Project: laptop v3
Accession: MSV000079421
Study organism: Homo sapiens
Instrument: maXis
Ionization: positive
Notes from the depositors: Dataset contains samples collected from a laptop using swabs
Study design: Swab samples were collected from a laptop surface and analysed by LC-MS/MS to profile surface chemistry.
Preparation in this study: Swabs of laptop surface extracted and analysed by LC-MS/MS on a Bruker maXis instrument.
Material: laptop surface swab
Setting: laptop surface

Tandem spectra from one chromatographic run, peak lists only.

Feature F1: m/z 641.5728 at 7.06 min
|m/z|интенсивность|
|---|---|
|139.120|4|
|158.153|4|
|163.158|4|
|193.171|4|
|209.169|6|
|214.174|4|
|225.227|4|
|226.279|4|
|227.194|4|
|241.220|4|
|317.256|4|
|325.300|4|
|333.259|4|
|345.275|7|
|351.311|5|
|353.335|6|
|403.329|6|
|436.417|5|
|453.435|6|
|455.483|7|
|482.421|5|
|575.854|5|
|607.034|4|
|621.559|4|
|626.564|4|
|638.577|4|
|639.548|8|
|641.572|100|

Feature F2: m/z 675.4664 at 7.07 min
|m/z|интенсивность|
|---|---|
|109.065|2|
|119.086|3|
|131.091|3|
|187.093|3|
|203.109|3|
|203.177|2|
|228.128|3|
|244.208|2|
|246.101|2|
|249.138|3|
|317.195|3|
|325.301|3|
|333.190|3|
|377.230|3|
|401.245|2|
|401.810|2|
|419.228|7|
|473.347|2|
|519.340|3|
|605.419|2|
|616.412|3|
|629.414|2|
|641.433|3|
|641.937|5|
|662.457|2|
|672.473|3|
|673.452|4|
|675.467|100|

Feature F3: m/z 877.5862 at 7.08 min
|m/z|интенсивность|
|---|---|
|124.126|5|
|135.117|5|
|136.082|5|
|161.132|6|
|167.032|6|
|184.075|6|
|193.069|6|
|217.122|6|
|226.938|6|
|269.154|5|
|319.155|6|
|367.211|6|
|371.299|5|
|377.239|6|
|422.301|7|
|433.278|7|
|509.333|7|
|511.291|5|
|517.307|6|
|555.331|8|
|557.396|8|
|559.464|5|
|579.344|8|
|635.460|5|
|873.510|7|
|874.561|6|
|875.584|14|
|877.579|100|

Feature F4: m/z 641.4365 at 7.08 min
|m/z|интенсивность|
|---|---|
|114.876|3|
|159.024|2|
|172.099|3|
|185.132|3|
|227.126|5|
|237.165|3|
|319.190|3|
|329.213|2|
|345.204|4|
|347.223|5|
|365.274|5|
|383.210|2|
|389.255|3|
|424.316|3|
|437.359|3|
|437.410|3|
|508.342|3|
|513.365|4|
|554.106|3|
|591.661|3|
|603.922|3|
|606.401|4|
|606.897|6|
|623.429|3|
|637.462|3|
|639.416|7|
|639.449|7|
|641.434|100|

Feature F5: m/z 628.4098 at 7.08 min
|m/z|интенсивность|
|---|---|
|157.105|8|
|161.122|6|
|167.112|5|
|215.146|6|
|283.266|10|
|315.161|7|
|359.234|8|
|369.218|6|
|371.236|7|
|388.255|5|
|389.245|9|
|390.822|6|
|421.347|6|
|422.383|6|
|425.324|6|
|447.310|7|
|454.389|6|
|473.285|5|
|476.124|6|
|505.323|12|
|505.360|8|
|513.337|6|
|597.392|6|
|625.387|8|
|625.428|9|
|626.381|6|
|626.442|6|
|628.411|100|

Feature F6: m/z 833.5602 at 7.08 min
|m/z|интенсивность|
|---|---|
|119.915|3|
|125.111|3|
|135.089|3|
|163.123|3|
|175.076|3|
|241.175|3|
|256.123|3|
|305.152|3|
|313.275|4|
|342.298|3|
|367.215|3|
|371.230|3|
|473.321|3|
|487.349|3|
|495.348|3|
|551.308|5|
|552.282|3|
|559.358|3|
|573.493|3|
|623.331|4|
|659.467|3|
|735.209|3|
|768.669|3|
|770.440|3|
|830.594|5|
|831.499|3|
|831.587|3|
|833.561|100|

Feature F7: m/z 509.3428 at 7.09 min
|m/z|интенсивность|
|---|---|
|97.063|10|
|108.085|9|
|109.101|11|
|123.096|12|
|133.097|13|
|139.002|9|
|149.093|10|
|150.107|10|
|157.103|9|
|167.117|10|
|175.107|10|
|177.128|10|
|183.022|11|
|187.063|11|
|195.166|11|
|197.080|25|
|205.167|12|
|215.172|10|
|313.285|10|
|314.088|13|
|349.666|11|
|372.212|10|
|389.251|11|
|453.309|10|
|491.140|13|
|491.325|12|
|507.401|15|
|509.344|100|

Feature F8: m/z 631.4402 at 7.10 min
|m/z|интенсивность|
|---|---|
|121.107|2|
|131.054|2|
|133.097|2|
|155.142|2|
|161.139|2|
|163.116|2|
|164.113|4|
|169.889|2|
|191.104|2|
|223.137|2|
|251.148|2|
|315.139|2|
|331.201|4|
|333.173|5|
|361.196|3|
|371.240|3|
|375.195|3|
|376.196|3|
|389.242|3|
|447.291|6|
|505.333|4|
|508.376|2|
|563.373|3|
|583.549|2|
|621.420|2|
|628.387|3|
|629.426|5|
|631.440|100|

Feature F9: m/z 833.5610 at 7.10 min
|m/z|интенсивность|
|---|---|
|117.103|4|
|125.101|4|
|129.072|4|
|136.003|4|
|177.126|3|
|183.114|3|
|184.072|3|
|191.107|3|
|217.192|5|
|219.118|3|
|226.982|4|
|342.990|4|
|421.203|4|
|452.276|3|
|463.351|4|
|489.317|4|
|537.342|3|
|551.303|5|
|591.359|5|
|621.413|4|
|629.484|3|
|664.388|4|
|706.419|3|
|759.490|3|
|816.623|3|
|830.564|4|
|831.535|8|
|833.556|100|

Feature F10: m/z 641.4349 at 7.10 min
|m/z|интенсивность|
|---|---|
|149.067|3|
|149.161|3|
|153.096|3|
|166.054|3|
|190.130|3|
|197.075|3|
|203.220|3|
|225.104|3|
|229.126|3|
|233.122|3|
|277.109|3|
|283.163|3|
|338.326|3|
|345.200|3|
|352.172|3|
|369.183|3|
|380.323|3|
|410.341|3|
|437.331|5|
|497.337|3|
|529.358|4|
|539.409|3|
|606.400|18|
|606.901|5|
|608.431|3|
|638.429|6|
|639.455|19|
|641.433|100|

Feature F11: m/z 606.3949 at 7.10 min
|m/z|интенсивность|
|---|---|
|123.118|5|
|135.045|5|
|165.087|5|
|177.123|5|
|201.151|5|
|269.138|5|
|283.266|5|
|284.256|9|
|305.161|5|
|307.182|5|
|321.165|5|
|323.139|9|
|351.166|9|
|375.291|5|
|380.889|5|
|409.269|8|
|421.348|6|
|421.888|6|
|519.388|5|
|522.380|6|
|549.353|5|
|565.278|5|
|567.372|5|
|595.925|5|
|603.313|6|
|603.419|21|
|604.425|14|
|606.397|100|

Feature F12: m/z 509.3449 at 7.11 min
|m/z|интенсивность|
|---|---|
|99.044|11|
|115.083|14|
|121.083|13|
|122.072|11|
|139.037|12|
|153.131|10|
|166.047|11|
|175.107|10|
|176.164|11|
|177.112|14|
|187.145|11|
|197.082|59|
|198.079|13|
|219.168|11|
|229.120|12|
|241.038|10|
|249.189|10|
|271.102|12|
|275.111|10|
|313.280|13|
|322.339|11|
|342.368|10|
|413.153|14|
|435.839|11|
|439.341|15|
|491.369|11|
|507.290|13|
|509.342|100|

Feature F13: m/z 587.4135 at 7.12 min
|m/z|интенсивность|
|---|---|
|91.057|2|
|139.102|2|
|147.125|2|
|155.080|2|
|160.077|2|
|171.065|2|
|188.095|2|
|205.195|3|
|218.977|2|
|233.137|2|
|244.077|2|
|261.149|4|
|317.171|2|
|331.177|2|
|387.303|2|
|395.924|2|
|413.371|2|
|421.242|4|
|421.280|2|
|431.319|3|
|506.863|3|
|521.344|2|
|529.331|2|
|584.380|11|
|584.887|10|
|585.387|7|
|585.880|4|
|587.414|100|

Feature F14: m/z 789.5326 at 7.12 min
|m/z|интенсивность|
|---|---|
|183.116|3|
|184.069|8|
|202.900|4|
|237.110|3|
|253.092|3|
|265.150|3|
|285.221|3|
|353.244|3|
|419.246|3|
|449.311|4|
|459.280|4|
|477.318|4|
|489.361|3|
|493.323|4|
|499.294|3|
|519.294|3|
|537.305|5|
|547.349|4|
|557.349|3|
|589.336|5|
|675.494|4|
|783.324|3|
|785.551|5|
|786.047|8|
|786.555|6|
|787.054|5|
|787.532|6|
|789.532|100|

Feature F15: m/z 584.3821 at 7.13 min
|m/z|интенсивность|
|---|---|
|121.100|5|
|167.104|5|
|170.120|5|
|182.090|5|
|186.121|5|
|207.219|4|
|208.756|5|
|209.121|6|
|215.100|4|
|230.177|5|
|236.128|4|
|260.039|4|
|261.149|6|
|281.226|4|
|287.169|5|
|302.210|5|
|307.034|5|
|309.132|5|
|310.844|4|
|317.173|8|
|325.131|5|
|331.039|4|
|421.259|15|
|469.346|9|
|552.467|5|
|581.407|9|
|582.401|16|
|584.382|100|

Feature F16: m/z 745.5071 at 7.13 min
|m/z|интенсивность|
|---|---|
|131.086|3|
|139.077|6|
|155.073|3|
|161.163|3|
|181.029|3|
|184.891|3|
|193.157|3|
|277.106|3|
|277.136|4|
|368.251|3|
|377.207|5|
|401.219|6|
|417.222|3|
|433.265|3|
|447.256|3|
|449.207|3|
|463.253|4|
|465.265|3|
|476.145|3|
|489.328|3|
|503.341|3|
|504.338|4|
|531.366|3|
|605.400|3|
|629.444|3|
|664.141|3|
|743.476|6|
|745.506|100|

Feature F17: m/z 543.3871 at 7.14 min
|m/z|интенсивность|
|---|---|
|96.092|4|
|109.109|3|
|154.136|3|
|156.981|4|
|163.149|4|
|189.051|4|
|189.169|3|
|193.163|4|
|195.119|4|
|196.982|3|
|207.145|4|
|249.117|3|
|251.227|3|
|282.140|3|
|287.145|5|
|321.254|4|
|345.199|3|
|347.266|3|
|377.208|3|
|395.304|3|
|417.264|4|
|479.562|3|
|540.199|3|
|540.349|6|
|540.858|7|
|541.105|3|
|541.353|5|
|543.386|100|

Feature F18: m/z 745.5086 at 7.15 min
|m/z|интенсивность|
|---|---|
|69.101|3|
|111.045|3|
|135.119|3|
|139.074|3|
|161.133|3|
|176.111|3|
|191.047|4|
|219.101|4|
|231.900|3|
|233.070|4|
|237.735|3|
|289.908|4|
|292.147|4|
|315.786|3|
|388.275|3|
|401.236|3|
|404.221|3|
|404.249|3|
|417.306|3|
|418.225|4|
|419.239|5|
|435.246|4|
|591.346|3|
|661.920|3|
|742.505|4|
|743.496|8|
|743.559|3|
|745.508|100|

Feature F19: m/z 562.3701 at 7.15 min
|m/z|интенсивность|
|---|---|
|153.121|4|
|163.029|4|
|167.050|4|
|171.146|4|
|209.078|4|
|226.946|4|
|233.117|5|
|253.198|4|
|261.147|8|
|262.067|4|
|269.999|4|
|283.166|8|
|304.278|4|
|321.240|4|
|350.271|5|
|359.219|4|
|399.263|4|
|481.209|4|
|493.346|6|
|498.478|4|
|503.409|4|
|530.391|4|
|543.522|4|
|559.115|7|
|559.417|45|
|560.310|4|
|560.421|44|
|562.372|100|

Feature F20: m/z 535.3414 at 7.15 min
|m/z|интенсивность|
|---|---|
|107.087|27|
|124.086|13|
|130.079|11|
|147.116|13|
|171.117|11|
|176.983|13|
|181.096|12|
|185.129|12|
|197.124|13|
|203.115|12|
|205.084|13|
|235.129|14|
|249.100|11|
|249.129|14|
|261.112|14|
|277.133|12|
|281.152|12|
|284.044|11|
|318.789|11|
|322.238|11|
|351.311|12|
|359.275|14|
|409.145|13|
|475.321|13|
|477.331|14|
|532.361|19|
|533.353|36|
|535.347|100|

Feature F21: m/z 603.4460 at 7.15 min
|m/z|интенсивность|
|---|---|
|189.087|14|
|191.833|12|
|201.122|11|
|228.140|31|
|229.120|16|
|246.147|22|
|246.872|12|
|256.129|17|
|274.145|20|
|279.156|10|
|293.155|21|
|317.172|14|
|366.235|19|
|370.202|29|
|373.210|11|
|405.232|11|
|430.223|24|
|482.328|10|
|484.333|12|
|498.380|11|
|517.415|11|
|533.373|11|
|542.341|10|
|543.399|11|
|551.189|10|
|600.391|14|
|601.402|15|
|603.441|100|

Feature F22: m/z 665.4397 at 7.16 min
|m/z|интенсивность|
|---|---|
|97.099|10|
|108.089|14|
|135.116|11|
|136.119|10|
|186.034|10|
|189.098|12|
|217.201|11|
|249.205|11|
|279.144|11|
|280.213|11|
|283.262|14|
|295.176|11|
|304.160|11|
|365.140|14|
|373.221|11|
|430.279|10|
|477.328|15|
|478.346|19|
|479.326|10|
|562.369|11|
|607.430|13|
|661.501|12|
|662.445|33|
|663.404|29|
|663.448|32|
|663.461|31|
|663.482|36|
|665.439|100|

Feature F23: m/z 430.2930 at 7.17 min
|m/z|интенсивность|
|---|---|
|66.087|16|
|105.073|31|
|107.084|19|
|111.043|26|
|120.094|15|
|121.100|15|
|131.084|15|
|161.135|14|
|171.123|19|
|175.159|14|
|181.093|14|
|185.133|29|
|187.158|16|
|190.154|14|
|191.096|17|
|192.120|14|
|202.176|17|
|239.175|14|
|266.203|15|
|283.263|14|
|315.305|14|
|318.163|36|
|341.285|15|
|393.350|26|
|427.331|16|
|427.361|23|
|428.334|19|
|430.292|100|

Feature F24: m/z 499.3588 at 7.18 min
|m/z|интенсивность|
|---|---|
|91.051|8|
|97.063|6|
|97.122|9|
|99.044|7|
|119.073|7|
|121.103|11|
|122.100|7|
|123.082|6|
|132.087|8|
|157.088|6|
|157.165|9|
|175.080|7|
|184.913|7|
|223.009|6|
|229.165|7|
|233.116|7|
|271.134|8|
|321.315|14|
|326.992|7|
|334.201|7|
|379.176|9|
|400.858|6|
|441.298|6|
|453.296|7|
|467.168|6|
|496.841|6|
|497.362|14|
|499.360|100|

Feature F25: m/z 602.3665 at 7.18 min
|m/z|интенсивность|
|---|---|
|94.116|9|
|145.106|13|
|160.105|10|
|201.128|19|
|211.114|11|
|219.137|11|
|228.137|29|
|230.156|10|
|246.151|22|
|253.139|10|
|256.133|10|
|261.147|19|
|274.145|13|
|292.153|24|
|293.142|12|
|317.169|13|
|333.167|13|
|413.308|11|
|430.229|10|
|469.355|12|
|482.321|11|
|482.356|12|
|490.237|17|
|533.362|10|
|542.342|21|
|543.362|10|
|599.410|13|
|602.369|100|

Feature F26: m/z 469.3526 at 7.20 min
|m/z|интенсивность|
|---|---|
|93.066|69|
|107.085|55|
|109.061|59|
|124.075|80|
|145.106|73|
|146.126|74|
|149.093|61|
|157.085|61|
|161.136|62|
|170.169|58|
|174.100|86|
|191.841|73|
|201.086|77|
|211.145|64|
|215.093|61|
|227.110|62|
|240.243|66|
|273.161|64|
|285.050|58|
|319.229|57|
|364.191|57|
|379.369|57|
|393.333|62|
|401.371|61|
|466.317|100|
|466.830|59|
|467.302|59|
|467.337|74|

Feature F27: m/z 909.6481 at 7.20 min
|m/z|интенсивность|
|---|---|
|107.085|1|
|121.103|2|
|135.116|2|
|140.169|2|
|155.068|2|
|244.127|1|
|247.293|1|
|264.211|2|
|269.140|1|
|312.233|1|
|335.172|1|
|433.244|2|
|452.356|1|
|465.289|1|
|466.368|2|
|483.353|2|
|492.294|1|
|509.353|2|
|557.344|2|
|578.433|2|
|659.466|2|
|684.578|1|
|905.605|3|
|906.593|2|
|907.506|2|
|907.586|2|
|907.651|2|
|909.648|100|

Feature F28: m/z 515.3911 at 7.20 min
|m/z|интенсивность|
|---|---|
|91.911|7|
|119.011|8|
|123.117|9|
|124.072|7|
|134.053|7|
|149.139|8|
|153.113|8|
|159.133|6|
|167.101|8|
|176.155|7|
|202.122|11|
|213.117|10|
|219.136|8|
|220.144|15|
|225.812|9|
|247.174|6|
|248.129|12|
|249.136|7|
|257.246|13|
|261.217|7|
|267.148|7|
|277.255|7|
|306.696|7|
|339.285|7|
|435.311|7|
|497.363|7|
|513.355|15|
|515.392|100|

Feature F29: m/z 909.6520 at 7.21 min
|m/z|интенсивность|
|---|---|
|95.087|3|
|149.130|1|
|155.043|1|
|167.060|1|
|184.075|2|
|213.114|1|
|230.102|1|
|261.134|1|
|265.010|1|
|288.197|2|
|313.186|2|
|339.240|1|
|346.171|2|
|365.251|1|
|387.235|1|
|407.213|2|
|433.259|1|
|479.305|2|
|489.317|1|
|509.345|1|
|535.366|2|
|565.367|1|
|613.423|2|
|828.627|1|
|905.581|2|
|907.577|4|
|907.618|3|
|909.647|100|

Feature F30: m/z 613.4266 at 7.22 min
|m/z|интенсивность|
|---|---|
|106.075|4|
|125.067|3|
|143.073|4|
|151.114|4|
|183.065|4|
|187.073|5|
|187.153|4|
|190.127|4|
|251.095|7|
|269.157|4|
|313.299|4|
|317.173|35|
|318.176|9|
|319.184|11|
|319.225|6|
|331.176|5|
|345.121|4|
|395.331|4|
|409.362|4|
|415.241|4|
|428.352|4|
|445.283|4|
|503.321|4|
|546.321|4|
|594.008|4|
|611.377|5|
|611.414|7|
|613.427|100|
